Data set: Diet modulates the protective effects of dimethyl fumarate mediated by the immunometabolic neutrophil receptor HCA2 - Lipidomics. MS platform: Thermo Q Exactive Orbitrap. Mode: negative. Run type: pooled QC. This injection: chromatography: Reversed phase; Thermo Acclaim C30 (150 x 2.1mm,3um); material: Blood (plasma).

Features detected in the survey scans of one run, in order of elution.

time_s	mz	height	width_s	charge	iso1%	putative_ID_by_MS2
151	1155.661	9.9e5	10	-	-
151	1081.646	6.8e5	10	1	67
154	588.330	6.7e7	15	1	33	LPC 20:4, C28H50NO7P [M+HCOO]-
154	528.308	3.3e7	12	1	31
154	1131.661	4.4e6	13	1	58
154	303.232	2.4e6	15	1	20
154	1175.648	1.4e6	12	1	63
154	582.282	1.3e6	15	-	-
154	1650.993	1.3e6	12	1	75
154	656.318	1.1e6	13	-	-	C30H52NNaO11P-
154	1199.649	8.4e5	10	-	-
154	602.345	8.2e5	12	-	-
157	1107.661	1.2e7	10	1	64
157	1626.989	2.2e6	10	1	112
157	325.183	9.2e5	14	-	-
157	1694.981	7.5e5	12	1	122
160	564.330	1.7e8	15	1	30	C26H50NO7P [M+HCOO]-
160	504.309	7.7e7	12	1	27	C25H47NO7P-
160	1083.661	2.0e7	12	1	62
160	500.277	5.9e6	15	1	31
160	279.232	5.2e6	15	1	21
160	1602.991	4.3e6	9	1	77
160	578.345	1.6e6	15	1	31
160	608.356	1.5e6	15	1	35
160	1019.609	1.4e6	9	1	46
160	1670.979	9.2e5	12	1	92
162	558.283	3.5e6	12	1	24
162	1151.648	2.4e6	12	1	66
162	632.317	2.1e6	17	1	35	C28H52NNaO11P-
162	526.314	1.6e6	12	1	15
162	995.610	1.2e6	9	1	54
162	1219.633	1.0e6	14	-	-
162	1738.964	5.9e5	9	-	-
163	476.277	5.5e6	14	1	26	LPE 18:2, C23H44NO7P [M-H]-
163	700.304	6.1e5	11	-	-
166	534.283	2.6e6	14	1	30
166	571.288	6.1e5	10	-	-
171	552.330	6.5e5	15	-	-
176	590.345	1.0e7	16	1	31	LPC 20:3, C28H52NO7P [M+HCOO]-
176	530.324	6.3e6	16	1	30
176	614.345	5.9e6	13	1	34	LPC 22:5, C30H52NO7P [M+HCOO]-
176	554.324	4.1e6	13	1	33
176	1109.677	8.8e5	13	1	52
176	305.248	5.9e5	16	1	26
181	526.293	7.7e5	11	-	-
181	339.199	6.8e5	16	1	21
187	540.330	2.1e8	12	1	29
187	480.309	6.9e7	12	1	25
187	1035.662	3.2e7	12	1	53
187	1530.992	8.6e6	12	1	88
187	1103.649	3.5e6	12	1	51
187	255.233	3.2e6	12	1	17
187	608.317	2.1e6	23	1	37
187	1598.978	1.9e6	12	1	92
187	554.345	1.8e6	15	1	50
187	1557.007	1.8e6	15	1	80
187	1171.636	1.2e6	14	1	42
187	2053.334	7.2e5	12	-	-
187	1667.973	6.2e5	14	-	-
190	1085.677	1.3e6	25	-	-
190	584.356	1.1e6	15	1	50
193	1061.678	9.0e6	14	1	53
193	452.277	5.9e6	15	1	26
193	1129.664	1.7e6	15	1	64
193	1068.721	1.6e6	12	1	42
193	1624.993	7.0e5	15	1	86
193	616.361	6.7e5	12	-	-	LPC 22:4, C30H54NO7P [M+HCOO]-
193	1197.651	6.6e5	14	-	-
196	566.346	9.5e7	15	1	29	LPC 18:1, C26H52NO7P [M+HCOO]-
196	506.324	4.7e7	15	1	28
196	573.389	1.2e7	13	1	26
196	1087.693	8.3e6	13	1	63
196	513.368	6.5e6	13	1	28
196	281.248	3.2e6	15	1	25
196	510.283	2.8e6	13	1	26
196	1094.737	1.8e6	9	1	59
196	1583.022	1.2e6	13	-	-
196	1610.039	1.1e6	9	-	-
196	610.371	7.4e5	18	-	-
196	580.361	6.9e5	12	-	-
196	572.383	6.7e5	9	-	-
199	634.333	2.0e6	18	1	33	C28H54NNaO11P-
199	1155.680	2.0e6	12	1	61
199	1678.031	8.2e5	12	-	-
202	478.293	3.7e6	15	1	25	LPE 18:1, C23H46NO7P [M-H]-
202	485.337	3.3e6	12	1	22
202	536.299	1.7e6	15	1	30
202	702.320	5.9e5	15	-	-
210	592.362	1.6e6	14	1	32	LPC 20:2, C28H54NO7P [M+HCOO]-
210	655.421	1.5e6	11	1	41
210	532.340	1.2e6	14	1	32	C27H51NO7P-
216	466.330	1.1e6	13	1	26	C23H49NO6P-
216	526.351	9.5e5	13	1	29	C25H53NO8P-
218	554.346	2.1e6	13	-	-
218	494.325	8.7e5	15	1	27	C24H49NO7P-
221	660.168	7.0e5	20	1	42
223	599.321	2.8e6	13	1	30	LPI 18:0, C27H53O12P [M-H]-
223	492.346	6.3e5	11	1	27
228	680.057	9.4e5	8	1	47
231	772.324	6.5e5	25	-	-
